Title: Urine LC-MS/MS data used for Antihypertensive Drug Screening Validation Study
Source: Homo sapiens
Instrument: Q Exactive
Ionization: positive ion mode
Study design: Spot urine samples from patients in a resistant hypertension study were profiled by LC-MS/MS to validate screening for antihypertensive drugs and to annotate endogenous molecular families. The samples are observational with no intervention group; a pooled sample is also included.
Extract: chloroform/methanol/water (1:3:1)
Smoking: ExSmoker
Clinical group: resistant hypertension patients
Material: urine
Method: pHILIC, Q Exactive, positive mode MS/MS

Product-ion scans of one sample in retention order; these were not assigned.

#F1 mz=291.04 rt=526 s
strong (>30%): 64.9275 195.9969 291.0436
medium (5-30%): 124.9592 125.9803 219.0141
weak (<5%): 71.8881 89.9957 93.9543 111.9656 112.0510 114.0669 123.9636 132.8982 138.9756 153.9761 177.9866 234.9257

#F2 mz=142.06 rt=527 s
strong (>30%): 96.0639
medium (5-30%): 95.0602 96.0577
weak (<5%): 54.0342 55.0373 68.0496 69.0532 82.0286 97.0714

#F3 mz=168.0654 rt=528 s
strong (>30%): 122.0601 150.0549 168.0658
medium (5-30%): 67.0544 94.0649 96.0443 108.0444 112.0389 126.0552 140.0711
weak (<5%): 53.0389 80.0498 81.0330 93.0573 104.0490 109.0526 123.0678

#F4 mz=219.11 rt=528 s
strong (>30%): 110.0598 195.9970
medium (5-30%): 64.9275 124.9593
weak (<5%): 67.0421 82.0652 95.0363 112.0398 112.0499 125.9804

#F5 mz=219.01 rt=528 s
strong (>30%): 110.0598 195.9970
medium (5-30%): 64.9275 124.9593 219.0136
weak (<5%): 67.0420 80.0491 82.0652 95.0362 112.0387 112.0509 125.9801 177.9866

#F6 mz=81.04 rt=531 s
strong (>30%): 53.9978 54.0344
weak (<5%): 59.9329

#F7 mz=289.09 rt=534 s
strong (>30%): 62.9294 193.9983
medium (5-30%): 112.0500 113.0590 122.9616 123.9820 217.0138
weak (<5%): 67.0544 70.0288 71.0605 80.9396 109.9656 114.0658 121.9667 136.9772 151.9768 166.0047 175.9865

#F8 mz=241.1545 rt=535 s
strong (>30%): 58.0653 241.1534
medium (5-30%): 70.0651 84.0811
weak (<5%): 71.0486 72.0805 98.0961 114.0553 128.1071 144.1013 168.1011 196.0962

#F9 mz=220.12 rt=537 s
strong (>30%): 148.0614 220.1185
medium (5-30%): 119.0352 121.0508 136.0620
weak (<5%): 64.9274 94.0399 135.0663 137.0457 159.0663 160.0623 176.0920 185.0815 187.8832 197.0005 202.1095

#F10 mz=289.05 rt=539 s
strong (>30%): 62.9290 193.9983 289.0479
medium (5-30%): 112.0499 113.0591 114.0656 122.9617 123.9820 217.0139
weak (<5%): 57.0447 71.0602 109.9656 121.9655 136.9771 151.9771 166.0040 175.9861

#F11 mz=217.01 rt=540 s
strong (>30%): 62.9291 193.9983
medium (5-30%): 122.9618 123.9820
weak (<5%): 71.0600 72.0805 79.0178 109.9656 112.0499 121.9655 125.0226 136.9773 145.9767 151.9769 166.0041 175.9873

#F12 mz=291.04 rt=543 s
strong (>30%): 64.9276 195.9972 291.0439
medium (5-30%): 112.0501 124.9594 125.9803 154.0468 219.0134
weak (<5%): 70.0288 71.0606 82.9381 111.9644 123.9649 138.9755 153.9743 168.0018 177.9866 193.9983

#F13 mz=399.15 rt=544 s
strong (>30%): 110.0598
medium (5-30%): 114.0657 286.0933
weak (<5%): 67.0419 82.0646 112.0387 182.0854 281.1458

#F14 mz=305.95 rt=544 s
strong (>30%): 62.9294 187.8832 193.9982 282.9287
medium (5-30%): 113.0602 122.9617 217.0140 305.9472
weak (<5%): 67.0544 69.0700 94.0416 112.0500 114.0658 123.9820 136.9773 151.1488 265.0755 282.9609

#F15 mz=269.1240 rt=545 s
strong (>30%): 110.0707 156.0760
medium (5-30%): 72.0445 83.0600 93.0445 95.0601 114.0554 223.1189 269.1245
weak (<5%): 55.0184 56.0498 68.0497 81.0447 82.0526 164.0816 210.0860 251.1126

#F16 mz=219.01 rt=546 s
strong (>30%): 64.9275 195.9969
medium (5-30%): 124.9592 125.9804 219.0131
weak (<5%): 71.0600 84.0445 111.9645 112.0510 123.9649 130.0502 153.9762 168.0019 177.9866

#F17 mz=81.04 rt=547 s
strong (>30%): 53.9978 54.0343
weak (<5%): 52.8971 59.0653

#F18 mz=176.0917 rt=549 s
strong (>30%): 55.0184 70.0650 98.0602 116.0710 158.0813
medium (5-30%): 56.0499 112.0754 130.0657 140.0714
weak (<5%): 55.0543 57.0337 60.0448 70.0288 71.0492 81.0330 99.0438 121.9668 134.0817

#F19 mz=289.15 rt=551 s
strong (>30%): 62.9294 114.0657 193.9980
medium (5-30%): 85.0286 122.9615 123.9816 217.0137
weak (<5%): 71.0606 86.0710 89.8630 109.9667 112.0499 136.9773 151.9770 175.9879 189.1696 215.0893 230.1138

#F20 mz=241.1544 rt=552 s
strong (>30%): 58.0653 241.1534
medium (5-30%): 70.0651 84.0811 196.0961
weak (<5%): 72.0805 98.0961 114.0553 116.0699 121.0281 125.1077 128.1069 144.1030 168.1011 171.1136 213.1605 223.0814

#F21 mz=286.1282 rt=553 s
strong (>30%): 85.0281 125.0230 209.0446 286.1293
medium (5-30%): 57.0339 60.0812 69.0338 79.0180 97.0288 110.0600 227.0557
weak (<5%): 58.0655 84.0803 143.0327 144.1013

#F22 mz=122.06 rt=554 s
strong (>30%): 58.0657
medium (5-30%): 53.0023 61.0110 79.0213 122.0627
weak (<5%): 62.9294 62.9900 82.0117 89.9641 94.0650

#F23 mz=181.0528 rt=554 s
strong (>30%): 69.0336 99.0438
medium (5-30%): 53.0389 71.0492 81.0336 87.0264 115.0214 145.0315 163.0419 181.0525
weak (<5%): 53.0027 65.0387 82.0413 85.0107 97.0285 101.0058 103.0208 133.0320

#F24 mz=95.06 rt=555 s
strong (>30%): 53.9978 54.0343 95.0602
medium (5-30%): 68.0496

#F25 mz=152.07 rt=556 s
strong (>30%): 152.0712
medium (5-30%): 108.0805 124.0397 124.0761
weak (<5%): 53.0389 65.0387 67.0544 69.0699 79.0545 80.0491 92.0488 93.0572 96.0443 106.0650 107.0730 110.0597 110.0717 134.0595

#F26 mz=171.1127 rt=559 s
strong (>30%): 81.0449 125.0707 125.1077 171.1134
medium (5-30%): 57.0575 84.0446 84.0811 108.0806 130.0505
weak (<5%): 56.0498 58.0655 72.0446 80.0491 89.0707 95.0600 98.0960 107.0604 111.0919

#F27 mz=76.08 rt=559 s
strong (>30%): 58.0655 59.0730

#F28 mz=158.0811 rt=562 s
strong (>30%): 70.0650 98.0602 116.0710
medium (5-30%): 55.0183 56.0498 68.0497 72.0811 96.0640 98.0959 110.0795 112.0758 114.0669 140.0713 140.0902 158.0823
weak (<5%): 95.0601 99.0447 130.0869

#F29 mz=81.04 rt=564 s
strong (>30%): 53.9979 54.0344

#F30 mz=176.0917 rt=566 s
strong (>30%): 140.0711
medium (5-30%): 55.0183 62.0601 70.0288 70.0649 71.0492 86.0596 87.0441 98.0604 112.0758 116.0711 130.0865 158.0812
weak (<5%): 56.0498 67.0544 81.0336 84.0802 121.9654

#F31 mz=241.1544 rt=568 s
strong (>30%): 58.0653 241.1534
medium (5-30%): 70.0652 84.0804 196.0967
weak (<5%): 72.0805 81.0337 98.0960 100.1116 116.0699 125.1078 128.1071 144.1013 168.1011 171.1136 213.1606

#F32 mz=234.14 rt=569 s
strong (>30%): 62.9290 187.8832 210.8999
medium (5-30%): 84.0446 130.0504 169.8721 172.0598
weak (<5%): 144.9931 189.0858 210.9203

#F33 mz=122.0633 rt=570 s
strong (>30%): 58.0656
medium (5-30%): 61.0109 79.0212 122.0625
weak (<5%): 53.0027 62.9900 63.9977 75.0394 80.8941 80.8996 81.9462 83.9021 111.1253

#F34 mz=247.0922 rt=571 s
strong (>30%): 90.0549 247.0931
medium (5-30%): 71.0130 85.0281 88.0396 97.0286 111.0555 115.0390 157.0609
weak (<5%): 53.0023 57.0337 69.0335 70.0288 87.0549 114.0657 115.0695 133.0612 229.0810

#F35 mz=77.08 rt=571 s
strong (>30%): 59.0689 60.0767 77.0789
weak (<5%): 58.0651

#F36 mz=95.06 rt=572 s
strong (>30%): 53.9979 54.0340 95.0602
medium (5-30%): 68.0498

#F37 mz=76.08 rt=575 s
strong (>30%): 58.0655 59.0731

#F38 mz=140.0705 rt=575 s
strong (>30%): 96.0444 140.0697
medium (5-30%): 110.0597 123.0679
weak (<5%): 68.0497 81.0336 82.0477 82.0653 94.0650 104.1044 108.0443 122.0601

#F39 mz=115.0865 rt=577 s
strong (>30%): 70.0651
medium (5-30%): 76.0755 97.0757 115.0870
weak (<5%): 58.0655 72.0810 106.0858

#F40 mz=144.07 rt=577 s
strong (>30%): 98.0961
medium (5-30%): 70.0650
weak (<5%): 58.0655 84.0809

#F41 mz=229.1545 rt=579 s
strong (>30%): 70.0651 229.1534
medium (5-30%): 58.0653 60.0812 96.0811 142.0867
weak (<5%): 55.0183 59.0731 68.0491 98.0602 114.0552 114.0912 115.0870 124.0750 170.0801

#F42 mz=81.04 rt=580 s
strong (>30%): 53.9979 54.0343

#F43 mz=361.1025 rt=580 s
strong (>30%): 185.0719
medium (5-30%): 156.0686 157.0758 361.1022
weak (<5%): 130.0657 131.0491 168.0680 184.0635

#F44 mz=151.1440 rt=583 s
strong (>30%): 58.0656 59.0732 76.0754

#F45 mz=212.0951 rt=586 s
strong (>30%): 212.0959
medium (5-30%): 58.0653 72.0806 90.0914 123.0110
weak (<5%): 53.0025 59.0494 70.0649 71.0492 86.0960 88.0754 96.0443 125.0228 141.0211 168.0681

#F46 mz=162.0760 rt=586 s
strong (>30%): 126.0552 144.0650
medium (5-30%): 55.0183 62.0602 70.0288 98.0601 101.0229
weak (<5%): 55.0547 56.0498 70.0655 72.0445 73.0283 81.0336 114.0912 116.0711 162.0767

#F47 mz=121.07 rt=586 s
strong (>30%): 58.0656 59.0689 121.0686
medium (5-30%): 103.0586 104.0661
weak (<5%): 75.0635 80.0491 86.0188 93.0445 104.0500

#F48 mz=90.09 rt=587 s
strong (>30%): 72.0811 90.0913
medium (5-30%): 70.0650
weak (<5%): 56.0498 57.0574

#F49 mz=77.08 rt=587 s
strong (>30%): 59.0688 60.0767 77.0789
medium (5-30%): 59.0625
weak (<5%): 58.0655

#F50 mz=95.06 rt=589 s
strong (>30%): 53.9978 54.0343 95.0601
medium (5-30%): 68.0498
weak (<5%): 52.9785

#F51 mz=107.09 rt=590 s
strong (>30%): 58.0653 59.0689 107.0898
medium (5-30%): 89.0787 90.0865
weak (<5%): 89.0731

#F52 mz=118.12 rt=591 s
strong (>30%): 58.0655 59.0730

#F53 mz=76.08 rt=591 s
strong (>30%): 58.0655 59.0731

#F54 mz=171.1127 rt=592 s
strong (>30%): 125.1078 171.1135
medium (5-30%): 57.0575 72.0445 84.0445 84.0812 96.0684 97.0759 108.0805 125.0707 130.0504
weak (<5%): 55.0545 56.0498 58.0655 95.0601 109.0753 111.0909 154.0867

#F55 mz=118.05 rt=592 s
strong (>30%): 58.0652 59.0732

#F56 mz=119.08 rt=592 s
strong (>30%): 58.0652 59.0687 59.0731 60.0767

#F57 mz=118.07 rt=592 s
strong (>30%): 58.0655 59.0731

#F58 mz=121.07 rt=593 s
strong (>30%): 58.0656 59.0688 61.0398 121.0685
medium (5-30%): 103.0580 104.0663
weak (<5%): 62.0560

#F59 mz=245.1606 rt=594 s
strong (>30%): 70.0651 71.0607 158.0814 245.1619
medium (5-30%): 71.0493 72.0810 74.0233 112.0758 114.0911 115.0867 116.0701 157.0961 172.1093 175.1067 203.1491 214.1201
weak (<5%): 58.0655 125.1077

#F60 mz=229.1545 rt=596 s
strong (>30%): 70.0651 229.1533
medium (5-30%): 58.0652 60.0810 96.0446 96.0812 97.0474 142.0866
weak (<5%): 55.0179 59.0730 68.0497 97.0421 98.0601 114.0555 114.0911 116.0711 118.0860 124.0749

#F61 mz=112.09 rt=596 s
strong (>30%): 95.0364 95.0601
medium (5-30%): 67.0416 68.0258
weak (<5%): 55.0183 57.0451 68.0497 70.0288

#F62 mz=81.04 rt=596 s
strong (>30%): 53.9977 54.0343
weak (<5%): 62.0003

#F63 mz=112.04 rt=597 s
strong (>30%): 95.0363 112.0397
medium (5-30%): 95.0600
weak (<5%): 67.0419 68.0257 68.9970 70.0287

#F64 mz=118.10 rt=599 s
strong (>30%): 58.0652 59.0732
weak (<5%): 72.0805

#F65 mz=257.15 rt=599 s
strong (>30%): 140.0680
medium (5-30%): 74.0966 212.0955
weak (<5%): 58.0651 72.0805 90.0913 114.0888 123.0108 243.0829 257.1487

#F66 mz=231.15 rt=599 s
strong (>30%): 118.0860
medium (5-30%): 58.0656 59.0730

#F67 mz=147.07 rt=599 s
strong (>30%): 64.9275 123.9648
weak (<5%): 82.9381 83.0492 105.9541

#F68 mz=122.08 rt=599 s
strong (>30%): 61.0398 62.0370 62.0431
medium (5-30%): 58.0652
weak (<5%): 57.9319 59.0687 61.0108 102.9316

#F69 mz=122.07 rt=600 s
strong (>30%): 61.0399 62.0371 62.0431
medium (5-30%): 58.0653
weak (<5%): 79.0212 122.0703

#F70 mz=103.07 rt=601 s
strong (>30%): 61.0399 62.0370 62.0431
weak (<5%): 63.0227 79.9331

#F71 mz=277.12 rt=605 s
strong (>30%): 116.0472 140.0679 160.0371
medium (5-30%): 74.0964
weak (<5%): 72.0718 81.1049 268.2181

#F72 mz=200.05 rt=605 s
strong (>30%): 56.9651 116.9970 135.0079 177.0288
medium (5-30%): 64.9905 69.0700 75.0283 90.8840 98.9868 153.0184 158.0230 165.1211

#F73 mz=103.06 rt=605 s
strong (>30%): 61.0399 62.0431
medium (5-30%): 62.0371

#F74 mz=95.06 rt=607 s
strong (>30%): 53.9978 54.0343 95.0602
medium (5-30%): 68.0497
weak (<5%): 67.0294
